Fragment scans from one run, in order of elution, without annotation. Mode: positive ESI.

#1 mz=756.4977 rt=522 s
M/Z	relative abundance
81.0308	5.0
87.0438	12.3
117.0903	4.8
287.1801	3.6
337.1053	5.7
733.4902	4.4
733.9906	3.0
754.0143	34.2
754.5199	21.6
756.4966	100.0

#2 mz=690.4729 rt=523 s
M/Z	relative abundance
117.0857	4.4
118.0965	5.0
157.1236	7.4
206.1418	4.6
264.1836	4.9
587.4773	4.4
687.5020	4.2
687.9867	17.9
688.4875	10.3
690.4737	100.0

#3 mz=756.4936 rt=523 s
M/Z	relative abundance
87.0435	13.7
200.1194	3.6
229.1397	2.3
233.1744	3.2
258.1650	2.6
337.1041	4.1
733.4969	3.2
754.0163	39.0
754.5169	28.6
756.4948	100.0

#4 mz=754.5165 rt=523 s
M/Z	relative abundance
87.0425	71.9
203.1273	15.8
258.1638	17.0
261.1738	11.0
337.1054	17.6
704.4728	16.1
733.4885	11.2
734.9899	11.0
751.5357	26.9
754.5164	100.0

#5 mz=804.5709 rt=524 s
M/Z	relative abundance
81.0312	13.5
117.0906	81.7
118.0943	12.7
175.1316	100.0
186.1221	41.1
215.1435	54.0
233.1790	44.8
244.1641	34.9
291.2178	31.3
302.2097	24.0

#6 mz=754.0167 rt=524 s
M/Z	relative abundance
81.0320	11.1
87.0440	46.9
203.1306	11.8
261.1698	11.7
337.1031	11.2
533.3336	9.2
733.4930	16.4
751.5469	21.2
752.0432	12.8
754.0174	100.0

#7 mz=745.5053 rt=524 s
M/Z	relative abundance
81.0316	11.8
87.0426	100.0
88.0453	14.6
117.0929	24.1
200.1210	36.8
203.1287	20.9
229.1425	24.7
258.1675	22.8
287.1859	11.2
337.1063	12.2

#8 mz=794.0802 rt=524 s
M/Z	relative abundance
87.0453	34.7
117.0904	85.0
175.1308	100.0
190.8635	16.6
204.1555	30.2
233.1774	65.9
234.1741	17.5
262.2014	20.4
291.2184	31.5
337.0961	17.2

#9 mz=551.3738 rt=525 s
M/Z	relative abundance
87.0418	21.0
117.0883	26.3
157.0914	17.9
190.8985	18.7
284.8114	17.0
298.3656	16.5
337.1040	17.0
365.1465	16.5
467.8168	24.5
551.3672	100.0

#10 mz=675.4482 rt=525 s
M/Z	relative abundance
81.0322	8.1
117.0928	7.4
157.1199	12.1
207.1567	7.1
337.1031	44.5
365.1354	75.8
366.1389	8.4
672.9550	13.6
673.4722	11.8
675.4481	100.0

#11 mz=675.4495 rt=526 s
M/Z	relative abundance
81.0308	7.1
87.0446	7.9
157.1232	13.9
206.1408	8.0
264.1848	7.2
337.1041	26.8
365.1335	47.1
672.9747	29.6
673.4730	19.4
675.4502	100.0

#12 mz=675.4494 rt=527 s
M/Z	relative abundance
99.0775	7.4
157.1210	10.7
235.1588	9.6
293.2044	4.7
337.1054	23.1
365.1336	47.3
631.4010	4.5
672.9770	28.9
673.4772	33.8
675.4519	100.0

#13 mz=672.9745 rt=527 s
M/Z	relative abundance
87.0417	37.2
117.0906	58.5
157.1201	51.6
261.7062	32.4
669.4299	100.0
669.9330	58.5
670.4702	44.7
670.9689	32.4
671.4590	81.9
672.9727	69.1

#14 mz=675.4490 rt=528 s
M/Z	relative abundance
87.0442	7.0
101.0971	4.6
337.1070	23.2
365.1381	38.2
366.1394	15.6
653.9413	3.9
672.8925	3.8
672.9736	34.0
673.4758	18.1
675.4515	100.0

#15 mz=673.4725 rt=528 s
M/Z	relative abundance
87.0453	35.3
157.1259	25.1
206.1414	29.0
337.1073	39.1
653.4431	23.2
669.9290	89.9
670.4531	26.6
670.9532	35.7
671.4443	23.2
673.4710	100.0

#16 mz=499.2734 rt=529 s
M/Z	relative abundance
162.9063	12.7
208.9131	9.5
284.8133	48.5
285.8100	29.8
291.2705	9.2
305.9913	8.1
495.5659	15.4
496.5738	44.4
497.5612	10.3
499.2781	100.0

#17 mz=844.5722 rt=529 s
M/Z	relative abundance
117.0840	22.8
337.1053	51.5
365.1291	97.5
366.1404	42.2
841.2336	37.5
841.5607	46.0
842.1097	42.2
842.2385	24.0
842.6049	70.5
844.5796	100.0

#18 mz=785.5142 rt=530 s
M/Z	relative abundance
81.0315	6.4
87.0444	17.9
115.0748	12.7
243.1599	6.8
337.1010	8.4
763.0078	8.0
783.0385	39.3
783.1813	8.2
783.5412	39.1
785.5128	100.0

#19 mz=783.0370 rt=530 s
M/Z	relative abundance
87.0435	100.0
115.0796	14.6
135.0788	14.6
244.1303	14.6
337.1093	24.3
762.5019	21.3
763.0153	69.4
779.5045	20.1
780.5566	31.8
783.0380	98.3

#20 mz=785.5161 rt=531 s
M/Z	relative abundance
87.0429	14.9
115.0746	3.6
184.0775	3.2
203.1286	7.6
762.5224	4.2
763.0180	3.0
781.5529	3.3
783.0363	30.6
783.5404	33.9
785.5166	100.0

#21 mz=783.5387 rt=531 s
M/Z	relative abundance
87.0439	100.0
115.0743	18.6
233.1759	13.7
337.1075	13.7
573.3647	11.1
649.4111	13.3
762.5148	19.3
763.0208	16.2
763.5244	16.4
783.5429	77.0

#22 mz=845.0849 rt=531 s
M/Z	relative abundance
117.0926	5.8
175.1297	5.4
337.0974	9.1
841.5645	9.5
841.9409	5.0
842.1059	13.5
842.6034	14.8
843.1070	13.6
843.5749	12.6
845.0875	100.0

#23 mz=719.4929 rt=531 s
M/Z	relative abundance
87.0442	13.7
117.0873	5.5
137.0918	4.5
190.8976	7.6
215.1725	4.5
235.1744	5.3
264.1797	7.0
717.0227	16.1
717.5197	5.2
719.4946	100.0

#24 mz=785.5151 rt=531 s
M/Z	relative abundance
81.0322	2.2
87.0442	16.0
200.1191	2.3
203.1260	6.0
762.5126	7.9
763.0150	3.6
763.5121	4.9
783.0393	32.0
783.5383	32.2
785.5167	100.0

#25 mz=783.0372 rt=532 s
M/Z	relative abundance
87.0418	27.5
200.1221	13.3
203.1230	17.0
258.1639	9.0
762.5079	20.0
763.0009	13.6
763.0272	12.9
763.5129	8.9
780.5526	13.1
783.0344	100.0

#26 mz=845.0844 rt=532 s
M/Z	relative abundance
117.0900	3.1
175.1332	3.6
186.1251	2.8
757.5286	3.4
841.2398	3.2
841.5557	3.6
842.1096	9.1
842.6109	10.2
843.1095	9.3
845.0875	100.0

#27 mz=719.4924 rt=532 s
M/Z	relative abundance
87.0426	12.0
99.0810	7.3
117.0925	6.0
157.1215	7.6
188.9031	5.4
325.8884	4.4
386.8792	4.4
717.0201	5.7
717.5076	12.5
719.4989	100.0

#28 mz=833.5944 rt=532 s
M/Z	relative abundance
117.0905	100.0
118.0942	16.4
175.1317	49.4
186.1241	20.6
215.1473	14.3
233.1714	25.4
244.1684	30.7
273.1883	25.9
302.2104	31.4
603.3958	15.2

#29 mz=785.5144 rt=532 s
M/Z	relative abundance
87.0426	7.3
88.0462	2.0
203.1304	4.4
762.5114	3.6
763.0159	2.6
763.5121	2.2
783.0388	29.3
783.5396	21.2
783.6015	2.5
785.5158	100.0

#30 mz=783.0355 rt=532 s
M/Z	relative abundance
81.0297	8.4
87.0432	69.1
203.1306	17.5
229.1471	10.9
762.5131	22.5
763.0097	12.2
763.5136	9.8
780.5516	17.9
781.0585	24.9
783.0378	100.0

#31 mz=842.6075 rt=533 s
M/Z	relative abundance
87.0434	17.4
117.0916	17.4
175.1343	20.1
233.1699	25.6
337.1131	24.0
349.2571	19.4
429.2823	18.5
756.4965	14.6
840.9037	30.2
842.6074	100.0

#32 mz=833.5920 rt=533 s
M/Z	relative abundance
115.0728	17.7
117.0909	100.0
175.1311	67.3
176.1404	23.0
186.1222	53.9
215.1463	22.7
233.1734	40.4
244.1649	51.4
291.2184	21.4
389.2518	21.2

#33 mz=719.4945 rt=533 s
M/Z	relative abundance
81.0303	4.0
87.0435	3.7
117.0880	3.9
157.1207	4.3
175.1325	5.2
206.1443	4.3
606.5380	3.2
717.0118	5.8
717.5110	19.9
719.4955	100.0

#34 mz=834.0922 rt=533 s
M/Z	relative abundance
101.0953	14.5
117.0897	100.0
175.1339	93.6
186.1246	32.6
215.1449	41.5
233.1739	33.8
244.1633	23.0
273.1852	20.0
291.2088	17.9
302.2096	36.2

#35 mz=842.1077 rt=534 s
M/Z	relative abundance
117.0914	36.2
175.1296	19.6
233.1762	16.0
255.1565	15.6
291.2165	18.5
329.2002	12.5
337.1004	20.4
679.4603	11.2
756.5032	15.4
842.1016	100.0

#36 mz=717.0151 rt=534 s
M/Z	relative abundance
87.0429	36.0
99.0793	33.2
157.1217	23.4
175.1328	43.4
215.0910	23.4
215.1643	23.4
258.1675	25.7
264.1882	24.6
291.2118	30.3
717.0192	100.0

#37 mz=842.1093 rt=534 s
M/Z	relative abundance
108.0821	8.0
117.0901	20.3
175.1374	12.7
233.1785	14.2
244.1608	9.9
313.1952	9.1
331.2276	14.2
337.1010	24.3
839.5970	9.9
842.1060	100.0

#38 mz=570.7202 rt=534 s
M/Z	relative abundance
117.0881	8.5
215.1426	7.6
255.1557	6.0
282.2746	11.0
283.2834	8.0
284.2878	5.6
310.3078	8.5
311.3167	8.9
567.5677	13.0
570.7213	100.0

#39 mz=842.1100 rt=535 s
M/Z	relative abundance
117.0905	38.5
175.1298	17.6
186.1242	20.6
233.1724	15.4
337.1012	27.7
365.1412	14.1
505.3392	14.9
839.5898	19.6
840.1460	13.4
842.1044	100.0

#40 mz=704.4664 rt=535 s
M/Z	relative abundance
117.0919	9.1
157.1171	14.1
206.1410	17.5
215.1626	9.5
235.1577	11.6
291.2128	10.0
365.1342	28.6
701.9913	30.4
702.4963	16.0
704.4715	100.0

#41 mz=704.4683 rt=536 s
M/Z	relative abundance
87.0456	11.1
99.0804	9.2
117.0900	8.4
157.1234	7.4
235.1565	7.6
337.1003	5.9
365.1358	32.6
701.9929	16.0
702.4921	29.9
704.4710	100.0

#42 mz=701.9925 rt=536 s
M/Z	relative abundance
99.0801	26.0
233.1891	32.3
681.4637	35.0
698.4583	48.4
698.9564	50.7
699.4492	37.7
699.4886	36.3
699.9625	60.5
700.4680	43.5
701.9832	100.0

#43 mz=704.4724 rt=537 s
M/Z	relative abundance
81.0292	5.4
115.0719	5.6
235.1605	7.8
313.2699	5.9
337.1082	9.2
365.1339	17.3
681.4660	5.8
701.9879	48.6
702.4807	9.5
704.4728	100.0

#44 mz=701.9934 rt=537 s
M/Z	relative abundance
87.0426	15.7
99.0835	15.3
101.0724	21.4
157.1271	39.1
307.6910	17.8
365.1304	21.0
698.9573	35.9
699.4658	52.0
699.9901	29.5
702.0019	100.0

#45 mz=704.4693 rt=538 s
M/Z	relative abundance
233.1739	6.2
235.1622	4.7
295.1860	4.2
337.1006	5.2
365.1349	26.5
366.1362	8.1
700.4740	4.2
701.9896	32.9
702.4915	18.6
704.4695	100.0

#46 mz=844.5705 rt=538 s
M/Z	relative abundance
117.0901	3.7
337.1075	3.3
840.9057	3.1
841.2327	3.2
841.5743	4.4
841.9094	3.6
842.1112	13.5
842.2510	2.7
842.6053	9.9
844.5828	100.0

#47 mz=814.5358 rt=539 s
M/Z	relative abundance
87.0443	17.2
175.1343	10.4
337.1040	8.6
734.0034	9.6
763.5004	13.7
791.5314	11.1
792.0312	13.8
812.0651	30.9
812.5638	38.7
814.5346	100.0

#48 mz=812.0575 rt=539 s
M/Z	relative abundance
87.0427	100.0
87.0801	26.7
115.0764	39.2
175.1303	37.5
184.0733	23.9
190.9001	26.7
762.1871	26.1
791.5292	50.6
810.0755	24.4
812.0605	70.5

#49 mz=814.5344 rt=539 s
M/Z	relative abundance
87.0444	11.7
117.0889	3.9
159.1393	3.4
261.1658	4.3
316.2031	3.7
337.1007	10.3
791.5320	10.5
812.0653	35.7
812.5610	29.4
814.5357	100.0

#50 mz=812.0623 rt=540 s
M/Z	relative abundance
87.0443	79.5
203.1263	36.5
287.1835	28.5
337.1053	56.5
762.5252	28.0
791.5276	52.0
792.0266	77.0
809.5953	30.0
810.0773	28.5
812.0657	100.0

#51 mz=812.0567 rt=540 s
M/Z	relative abundance
87.0452	63.0
145.0850	24.7
203.1274	13.9
229.1424	13.2
337.1100	12.8
587.5406	15.9
791.5340	22.0
792.0260	27.8
810.1003	23.8
812.0630	100.0

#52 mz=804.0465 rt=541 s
M/Z	relative abundance
81.0314	23.9
87.0438	100.0
117.0919	12.7
145.0883	10.6
200.1210	13.3
203.1282	17.8
229.1373	12.5
233.1781	17.2
258.1660	16.7
261.1715	9.9

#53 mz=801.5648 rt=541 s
M/Z	relative abundance
81.0316	15.2
87.0433	100.0
117.0920	40.1
145.0867	26.4
175.1292	13.7
200.1250	28.2
203.1253	18.6
229.1422	20.7
287.1816	20.4
313.7284	15.8

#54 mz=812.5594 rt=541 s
M/Z	relative abundance
87.0437	33.0
203.1286	16.1
287.1867	9.6
337.1003	8.2
791.5259	27.7
792.0335	25.1
809.5823	11.5
810.0853	8.9
810.5895	9.5
812.5599	100.0

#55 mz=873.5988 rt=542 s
M/Z	relative abundance
101.0966	5.0
117.0908	8.7
131.0339	6.2
337.1059	7.8
763.7700	6.0
777.5299	5.0
782.1246	5.1
871.1181	22.5
871.6250	12.5
873.6071	100.0

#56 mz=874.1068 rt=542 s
M/Z	relative abundance
87.0426	7.2
117.0912	6.9
313.2003	8.0
525.8409	5.6
823.5715	4.9
871.1318	17.1
871.6306	26.9
872.1360	13.6
872.5931	20.6
874.1101	100.0

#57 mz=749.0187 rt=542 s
M/Z	relative abundance
81.0301	8.4
87.0445	35.7
117.0906	15.6
215.1513	12.2
745.8502	9.6
746.0377	12.7
746.5460	20.2
747.0355	9.6
747.4907	17.0
749.0155	100.0

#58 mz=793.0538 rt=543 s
M/Z	relative abundance
87.0426	100.0
117.0902	40.6
166.1268	19.5
190.9039	29.4
203.1257	31.9
204.1489	15.5
233.1704	17.7
337.1015	18.0
358.8101	32.2
789.5903	15.5

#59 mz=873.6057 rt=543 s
M/Z	relative abundance
101.0625	2.2
115.0755	2.2
117.0907	4.0
175.1329	9.7
365.1424	2.3
559.5192	2.5
870.6201	2.2
871.1301	12.0
871.6340	24.2
873.6091	100.0

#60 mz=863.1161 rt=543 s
M/Z	relative abundance
81.0279	19.9
99.0802	19.1
117.0913	100.0
175.1327	46.4
215.1473	24.2
233.1732	34.2
273.1857	25.4
313.1957	19.9
337.1038	19.9
563.8989	18.5

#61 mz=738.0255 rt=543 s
M/Z	relative abundance
117.0927	19.8
157.1220	75.4
159.1373	20.1
206.1420	45.7
235.1603	56.9
734.0071	21.7
734.4896	32.3
735.0048	20.4
735.4551	100.0
736.4656	29.1

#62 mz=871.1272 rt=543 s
M/Z	relative abundance
81.0344	20.2
101.0941	22.5
117.0902	100.0
175.1336	45.8
205.2105	19.4
244.1765	20.2
337.1070	56.9
505.3373	23.7
786.5026	23.3
871.1190	83.8

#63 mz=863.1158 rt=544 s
M/Z	relative abundance
81.0301	15.9
115.0755	24.6
117.0904	100.0
175.1316	35.1
186.1257	27.1
190.8985	21.0
215.1418	36.0
233.1729	25.1
244.1689	30.4
273.1817	17.7

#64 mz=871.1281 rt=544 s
M/Z	relative abundance
115.0757	28.6
117.0917	25.4
175.1422	15.3
270.1013	12.7
337.1012	19.7
389.2591	12.4
764.2922	12.7
785.5142	17.1
866.7982	13.0
871.1202	100.0

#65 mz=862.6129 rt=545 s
M/Z	relative abundance
81.0299	23.9
99.0784	24.6
115.0765	22.7
117.0902	100.0
175.1330	69.8
186.1252	41.8
215.1456	35.2
233.1745	39.9
244.1650	48.5
273.1872	26.5

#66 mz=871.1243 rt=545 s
M/Z	relative abundance
117.0911	52.8
175.1319	59.2
186.1307	23.4
233.1736	29.4
331.2239	17.7
337.1017	31.7
365.1312	17.7
366.1438	17.7
868.6760	30.9
871.1221	100.0

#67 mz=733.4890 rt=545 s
M/Z	relative abundance
99.0798	15.8
115.0753	8.2
117.0908	7.2
157.1233	22.4
235.1598	8.2
710.4830	8.4
730.4875	9.1
731.0139	18.3
731.5193	11.0
733.4897	100.0

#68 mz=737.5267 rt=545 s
M/Z	relative abundance
117.0922	23.4
157.1216	29.6
206.1412	35.2
235.1636	23.2
264.1849	23.2
733.4883	17.3
733.9938	100.0
734.4975	46.3
734.9966	39.3
735.4487	56.2

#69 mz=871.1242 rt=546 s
M/Z	relative abundance
117.0917	26.3
157.1322	16.8
175.1326	38.2
215.1490	16.8
233.1711	21.1
447.2902	16.2
554.3673	16.5
868.6444	19.1
869.1573	22.0
871.1295	100.0

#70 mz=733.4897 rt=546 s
M/Z	relative abundance
81.0319	8.4
87.0415	9.5
99.0799	12.6
117.0899	8.9
157.1198	17.4
206.1444	16.2
651.5342	8.4
731.0150	46.2
731.5211	17.7
733.4927	100.0

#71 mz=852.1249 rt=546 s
M/Z	relative abundance
117.0907	100.0
146.1131	14.2
175.1336	44.8
204.1558	31.4
233.1728	40.4
262.1914	14.5
291.2187	33.0
425.2729	14.0
807.9999	16.4
850.0471	15.0

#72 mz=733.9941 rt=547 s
M/Z	relative abundance
157.1175	10.2
186.1258	8.8
206.1400	12.8
235.1561	13.3
337.1050	9.0
710.4841	12.1
731.0236	25.2
731.5140	21.1
732.0126	11.6
733.9919	100.0

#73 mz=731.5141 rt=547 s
M/Z	relative abundance
99.0791	42.4
157.1243	38.6
215.1465	27.7
337.1033	37.0
710.9861	31.0
727.9683	45.7
728.4584	41.3
728.5078	82.1
729.0045	54.9
731.5146	100.0

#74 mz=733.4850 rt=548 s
M/Z	relative abundance
83.0833	5.1
157.1266	6.4
337.1051	7.3
545.3552	6.2
689.4526	7.7
710.9852	6.7
729.5103	6.0
731.0129	16.8
731.5147	16.0
733.4907	100.0

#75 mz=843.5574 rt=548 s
M/Z	relative abundance
81.0320	9.8
87.0419	8.5
101.0935	7.1
117.0910	9.2
233.1796	13.9
337.1071	17.2
841.0822	22.8
841.2321	17.4
841.5745	42.8
843.5632	100.0

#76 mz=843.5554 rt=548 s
M/Z	relative abundance
87.0440	12.9
337.1047	14.9
338.1059	5.2
820.5573	6.0
821.0504	5.4
840.9005	5.4
841.0759	32.5
841.5798	35.0
841.9392	5.4
843.5584	100.0

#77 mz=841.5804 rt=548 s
M/Z	relative abundance
87.0429	70.9
214.1400	15.9
233.1486	12.4
337.1059	46.7
820.5466	29.5
821.0487	19.4
837.5674	14.4
839.1005	23.5
839.5905	12.6
841.5764	100.0

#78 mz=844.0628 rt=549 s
M/Z	relative abundance
87.0440	14.9
115.0763	7.6
203.1266	6.4
820.5547	7.5
821.0702	8.4
841.0753	18.4
841.2338	6.8
841.5825	22.7
842.0893	25.1
844.0593	100.0

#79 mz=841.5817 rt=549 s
M/Z	relative abundance
87.0432	100.0
337.1005	25.6
341.1878	20.9
793.0349	25.6
820.5436	37.0
821.0547	65.2
821.5648	26.4
838.5974	53.1
839.2403	19.1
841.5801	91.2

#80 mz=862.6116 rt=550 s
M/Z	relative abundance
115.0753	61.9
117.0897	100.0
175.1313	84.8
190.9028	50.0
215.1487	32.7
233.1692	44.7
244.1620	35.7
302.2060	31.0
858.5800	32.4
859.0718	30.7

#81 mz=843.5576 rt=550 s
M/Z	relative abundance
87.0427	14.8
200.1184	3.7
337.1032	5.4
820.5514	4.4
821.0546	5.0
840.9036	3.1
841.0794	36.4
841.5793	40.4
841.9173	3.1
843.5580	100.0

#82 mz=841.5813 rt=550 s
M/Z	relative abundance
87.0434	66.9
117.0898	24.2
337.1048	47.1
791.5463	16.7
820.5561	41.1
821.0496	35.2
821.5568	28.9
838.6055	21.1
839.6035	20.8
841.5787	100.0

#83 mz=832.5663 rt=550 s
M/Z	relative abundance
87.0443	100.0
101.0958	11.5
145.0829	14.0
175.1303	15.7
200.1211	20.0
203.1249	26.4
229.1423	24.7
258.1604	21.4
287.1823	15.1
337.1023	12.1

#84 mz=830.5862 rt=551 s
M/Z	relative abundance
81.0291	15.9
87.0440	100.0
115.0736	10.4
175.1343	21.0
200.1250	14.2
203.1279	28.0
229.1437	14.6
258.1639	15.0
287.1802	11.7
316.2085	10.0

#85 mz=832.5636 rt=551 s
M/Z	relative abundance
81.0303	12.0
87.0430	100.0
101.0949	10.3
117.0894	21.9
175.1321	18.6
200.1217	34.4
203.1277	37.0
233.1720	14.8
258.1634	35.2
287.1866	15.1

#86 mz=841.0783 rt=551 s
M/Z	relative abundance
87.0442	33.3
175.1279	12.1
337.1085	31.1
475.2930	19.9
792.0383	19.4
820.5560	38.6
821.0645	54.8
821.5589	16.7
839.0754	12.6
841.0760	100.0

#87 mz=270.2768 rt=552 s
M/Z	relative abundance
85.0959	8.5
127.1113	7.7
172.1103	6.6
218.2013	5.0
270.2805	100.0

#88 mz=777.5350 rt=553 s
M/Z	relative abundance
87.0440	10.6
175.1303	7.2
233.1754	11.2
264.1915	9.4
291.2086	6.6
337.1008	4.6
775.0688	6.1
775.3997	4.7
775.5627	8.3
777.5428	100.0

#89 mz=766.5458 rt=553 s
M/Z	relative abundance
101.0701	24.3
157.1217	42.3
206.1399	35.0
233.1723	22.7
429.2852	26.7
763.0106	87.0
763.5176	86.7
764.2013	44.7
764.5330	100.0
764.8517	59.0

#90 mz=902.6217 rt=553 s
M/Z	relative abundance
233.1738	12.9
291.2173	12.0
337.0914	13.5
408.2853	12.3
587.5516	13.5
814.5411	13.5
899.6547	17.3
900.1491	11.4
900.6512	24.6
902.6221	100.0

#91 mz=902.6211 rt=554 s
M/Z	relative abundance
117.0937	6.6
145.1731	6.3
588.5355	5.8
711.1418	6.8
735.4779	5.7
736.4491	8.5
899.6380	10.4
900.1564	15.3
900.6582	24.8
902.6244	100.0

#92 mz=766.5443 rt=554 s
M/Z	relative abundance
157.1220	29.5
206.1385	22.7
264.1796	38.1
762.5156	42.0
763.0145	100.0
763.5131	85.6
763.8366	25.9
764.1823	29.8
764.5238	68.9
764.8591	25.9

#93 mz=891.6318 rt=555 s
M/Z	relative abundance
117.0905	100.0
175.1317	96.8
186.1227	27.6
215.1422	35.3
233.1773	25.3
244.1636	27.3
273.1974	24.7
337.1094	20.6
365.1352	25.9
891.6325	19.4

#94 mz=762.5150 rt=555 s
M/Z	relative abundance
81.0300	13.7
99.0800	13.7
157.1239	9.6
206.1369	16.9
235.1639	15.0
293.2030	8.3
429.2864	8.1
760.0311	21.9
760.5363	26.3
762.5155	100.0

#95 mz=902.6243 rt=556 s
M/Z	relative abundance
87.0431	3.6
175.1329	6.2
190.8969	3.9
291.2216	5.0
313.1996	3.4
365.1398	4.8
899.6332	6.1
900.1445	23.7
900.6418	20.0
902.6235	100.0

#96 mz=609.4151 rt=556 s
M/Z	relative abundance
81.0330	10.1
116.0823	6.0
117.0902	10.6
186.1233	13.5
233.1800	6.6
244.1697	8.3
347.1818	6.1
467.8107	7.3
606.4175	6.4
609.4111	100.0

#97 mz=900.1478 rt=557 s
M/Z	relative abundance
87.0449	19.9
101.0939	17.0
117.0929	19.5
174.1481	12.1
229.1359	11.7
365.1367	31.9
389.2846	14.9
736.4333	11.7
836.1506	12.1
900.1458	100.0

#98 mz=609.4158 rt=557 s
M/Z	relative abundance
99.0805	4.1
107.9686	5.5
175.1326	7.8
186.1245	7.6
215.1441	7.2
235.1677	4.3
273.2144	4.3
291.2179	4.2
607.7607	4.4
609.4122	100.0

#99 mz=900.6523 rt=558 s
M/Z	relative abundance
117.0916	42.8
175.1313	35.3
233.1759	19.4
291.2101	15.6
337.1030	19.4
587.5539	24.1
735.4908	16.9
842.2714	16.6
897.6840	15.9
900.6445	100.0

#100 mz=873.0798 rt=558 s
M/Z	relative abundance
87.0445	17.5
117.0898	7.9
337.1025	8.5
849.5637	7.9
850.0869	7.5
850.5732	5.2
870.0957	38.5
870.6073	39.5
871.0999	16.9
873.0803	100.0

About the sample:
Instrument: maXis
Preparation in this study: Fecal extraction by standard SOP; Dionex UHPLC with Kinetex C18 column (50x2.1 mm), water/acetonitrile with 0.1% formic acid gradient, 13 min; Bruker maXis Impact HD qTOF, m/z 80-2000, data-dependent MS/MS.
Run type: pooled QC
Study: Danone fermentation study
Keywords: fecal, fermentation, fermented foods
Accession: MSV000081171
